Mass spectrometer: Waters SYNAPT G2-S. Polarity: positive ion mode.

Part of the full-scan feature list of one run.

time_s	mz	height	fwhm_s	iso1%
9	322.179	5.5e2	8	-
13	175.098	1.6e3	9	-
13	161.082	1.5e3	8	-
13	204.124	1.3e3	10	-
13	271.095	4.7e2	8	-
13	98.985	4.1e2	9	-
14	140.118	2.1e3	9	-
14	112.095	2.0e3	15	-
14	178.109	1.8e3	9	-
14	196.119	6.3e2	6	-
14	180.149	5.8e2	9	-
15	165.113	2.5e3	9	-
15	154.117	1.6e3	9	-
15	154.134	1.6e3	9	-
15	166.133	1.2e3	9	-
15	169.108	8.8e2	7	-
15	176.117	8.1e2	9	-
15	233.151	7.6e2	4	-
15	208.155	7.1e2	6	-
15	137.093	6.5e2	11	-
15	142.134	6.4e2	4	-
15	139.107	5.7e2	8	-
16	181.145	1.8e3	9	-
16	196.155	1.4e3	9	-
16	169.145	1.2e3	8	-
16	98.071	1.1e3	8	-
16	168.112	9.2e2	5	-
16	217.120	8.4e2	8	-
17	164.118	1.7e3	8	-
17	139.123	1.4e3	9	-
18	156.132	1.6e3	8	-
19	226.872	5.4e3	6	-
19	106.004	4.0e3	9	-
19	225.865	4.0e3	9	-
19	125.964	2.3e3	4	-
20	137.964	6.8e3	9	-
20	307.096	6.0e3	7	-
20	714.533	4.4e3	10	-
20	399.122	3.9e3	6	-
20	245.865	3.4e3	5	-
20	109.969	2.9e3	10	-
20	158.096	2.8e3	5	-
20	229.141	2.8e3	12	-
20	441.801	2.7e3	8	-
20	93.974	2.6e3	10	-
20	180.868	2.5e3	5	-
20	229.892	2.3e3	5	-
20	427.117	1.9e3	5	-
20	147.031	1.8e3	7	-
22	620.508	1.3e4	10	42
22	230.890	8.4e3	8	-
22	471.295	7.3e3	6	-
22	246.862	6.3e3	6	-
22	696.436	5.5e3	8	-
22	388.252	5.2e3	7	-
22	746.524	4.9e3	8	55
22	770.472	4.4e3	8	45
22	254.868	4.4e3	10	-
22	848.513	4.1e3	9	51
22	221.138	3.9e3	9	-
22	440.357	3.6e3	8	-
22	637.466	3.5e3	8	70
22	634.450	3.3e3	8	-
22	665.394	3.0e3	10	-
22	337.180	2.9e3	5	-
22	490.284	2.8e3	6	-
22	681.494	2.8e3	10	-
22	936.563	2.8e3	9	-
22	700.425	2.7e3	7	-
22	325.273	2.7e3	10	-
22	506.315	2.7e3	7	-
22	549.413	2.6e3	9	-
22	186.900	2.6e3	6	-
22	534.314	2.5e3	6	-
22	489.289	2.5e3	8	-
22	551.347	2.4e3	5	-
22	672.522	2.4e3	5	-
22	908.550	2.4e3	7	-
22	156.890	2.3e3	17	-
22	458.787	2.3e3	11	-
22	543.339	2.3e3	7	-
22	436.774	2.2e3	10	-
22	820.497	2.1e3	7	-
22	964.673	2.0e3	9	-
22	471.338	1.9e3	8	-
22	623.451	1.9e3	9	-
22	421.252	1.8e3	8	-
22	552.333	1.7e3	10	-
22	724.554	1.7e3	14	-
22	579.425	1.6e3	9	-
23	413.243	9.8e5	8	25
23	435.224	2.5e5	8	26
23	149.023	2.1e5	6	9
23	451.198	1.7e5	8	27
23	228.268	7.9e4	7	17
23	752.586	5.3e4	9	42
23	708.560	5.3e4	9	41
23	256.300	5.3e4	7	21
23	245.078	5.1e4	6	14
23	796.612	3.9e4	9	50
23	664.534	3.6e4	9	40
23	367.201	3.4e4	8	25
23	372.242	3.3e4	7	30
23	387.096	3.2e4	8	21
23	163.039	3.2e4	7	10
23	840.638	2.5e4	9	50
23	453.166	2.4e4	8	24
23	121.029	2.3e4	7	-
23	616.461	2.2e4	8	34
23	570.420	2.0e4	8	48
23	660.487	2.0e4	8	38
23	572.435	1.9e4	8	30
23	284.331	1.8e4	7	22
23	499.279	1.8e4	8	34
23	415.211	1.8e4	8	28
23	526.394	1.8e4	8	41
23	528.409	1.8e4	8	27
23	614.445	1.8e4	8	57
23	437.192	1.7e4	8	32
23	288.289	1.7e4	8	24
23	704.513	1.6e4	8	41
23	403.070	1.6e4	8	20
23	181.101	1.5e4	7	17
23	244.263	1.5e4	8	-
23	884.664	1.3e4	9	55
23	371.227	1.3e4	8	-
23	476.305	1.3e4	8	30
23	324.243	1.2e4	7	28
23	658.472	1.2e4	8	62
23	520.331	1.2e4	8	36
23	459.279	1.2e4	8	-
23	608.386	1.2e4	9	42
23	564.357	1.1e4	8	45
23	748.539	1.1e4	8	39
23	503.304	1.1e4	8	34
23	484.383	1.1e4	7	31
23	358.227	1.1e4	7	28
23	358.979	1.0e4	7	-
23	432.279	1.0e4	7	25
23	326.232	1.0e4	8	27
23	133.086	9.9e3	8	-
23	487.323	9.9e3	7	28
23	381.297	9.5e3	7	-
23	482.367	9.4e3	8	39
23	547.328	9.3e3	8	42
23	472.292	9.2e3	5	-
23	316.321	8.8e3	8	-
23	261.130	8.5e3	7	-
23	327.201	8.5e3	8	-
23	702.498	8.2e3	8	63
23	652.409	7.8e3	8	51
23	295.194	7.7e3	8	-
23	323.225	7.7e3	7	-
23	119.086	7.7e3	8	-
23	307.048	7.6e3	6	-
23	443.297	7.4e3	7	-
23	349.183	7.3e3	7	-
23	177.112	7.3e3	10	-
23	445.367	7.1e3	9	42
23	427.356	7.0e3	9	44
23	591.354	6.9e3	8	50
23	272.294	6.9e3	7	-
23	97.969	6.9e3	10	-
23	792.564	6.7e3	9	48
23	311.166	6.6e3	8	-
23	638.393	6.5e3	7	44
23	928.690	6.5e3	10	60
23	380.224	6.4e3	7	-
23	521.261	6.4e3	9	39
23	93.034	6.3e3	6	-
23	411.361	6.3e3	9	42
23	305.156	6.2e3	7	-
23	427.222	5.9e3	8	43
23	339.197	5.9e3	8	-
23	323.021	5.9e3	6	-
23	91.054	5.7e3	8	-
23	682.420	5.7e3	8	45
23	365.206	5.7e3	8	-
23	352.193	5.5e3	8	-
23	530.232	5.4e3	7	-
23	516.242	5.2e3	8	46
23	415.042	5.2e3	8	-
23	213.102	5.2e3	8	-
23	384.235	5.1e3	8	-
23	89.060	5.1e3	8	-
23	635.380	5.0e3	8	-
23	443.266	4.8e3	8	-
23	599.432	4.7e3	8	49
23	553.393	4.7e3	8	44
23	537.235	4.7e3	8	-
23	511.382	4.6e3	8	-
23	281.090	4.6e3	7	-
23	726.446	4.6e3	8	51
23	594.369	4.4e3	8	-
23	597.417	4.4e3	7	56
23	395.205	4.2e3	8	-
23	449.203	4.2e3	8	-
23	836.592	4.0e3	8	52
23	467.356	4.0e3	8	-
23	465.341	4.0e3	9	-
